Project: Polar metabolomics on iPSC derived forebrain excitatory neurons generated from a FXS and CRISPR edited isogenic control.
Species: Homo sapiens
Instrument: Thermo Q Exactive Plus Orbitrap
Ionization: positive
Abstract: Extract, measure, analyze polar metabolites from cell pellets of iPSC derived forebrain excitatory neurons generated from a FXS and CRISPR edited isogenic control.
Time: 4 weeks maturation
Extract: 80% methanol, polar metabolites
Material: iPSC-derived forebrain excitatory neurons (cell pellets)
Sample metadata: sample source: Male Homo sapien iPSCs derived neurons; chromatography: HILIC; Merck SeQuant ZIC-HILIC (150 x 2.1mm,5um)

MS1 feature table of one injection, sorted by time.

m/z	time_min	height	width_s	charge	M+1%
140.082	0.07	4.3e5	113	-	-
149.082	0.07	2.5e5	112	-	-
148.087	0.07	2.3e5	111	-	-
202.108	0.07	1.1e5	113	-	-
84.081	0.12	2.9e5	112	-	-
121.076	0.12	9.6e4	108	-	-
161.071	0.17	3.9e4	19	-	-
128.144	0.17	2.6e4	10	-	-
178.086	0.20	3.3e4	10	-	-
208.144	0.22	3.3e4	28	-	-
277.095	0.27	4.0e4	13	-	-
131.060	0.27	3.7e4	42	-	-
336.134	0.27	3.6e4	13	-	-
186.112	0.27	2.9e4	28	-	-
147.092	0.27	2.8e4	15	-	-
126.111	0.27	2.7e4	6	-	-
196.080	0.27	2.7e4	6	-	-
177.066	0.27	2.6e4	12	-	-
149.060	0.29	3.1e4	22	-	-
178.116	0.29	2.9e4	13	-	-
184.064	0.29	2.2e4	12	-	-
156.113	0.34	2.7e4	17	-	-
169.068	0.37	4.3e4	32	-	-
142.123	0.37	4.1e4	87	-	-
159.100	0.37	3.7e4	60	-	-
175.090	0.37	3.4e4	15	-	-
142.061	0.37	2.9e4	10	-	-
130.154	0.37	2.8e4	9	-	-
126.128	0.37	2.5e4	7	-	-
118.082	0.41	6.9e4	29	-	-
240.170	0.41	3.9e4	12	-	-
206.117	0.41	2.8e4	16	-	-
421.173	0.44	3.5e4	45	-	-
228.196	0.44	3.4e4	17	-	-
335.158	0.46	3.2e4	15	-	-
182.190	0.49	3.3e4	26	-	-
193.095	0.49	3.2e4	13	-	-
261.131	0.49	2.5e4	17	-	-
135.081	0.51	4.0e4	105	-	-
156.113	0.51	3.0e4	20	-	-
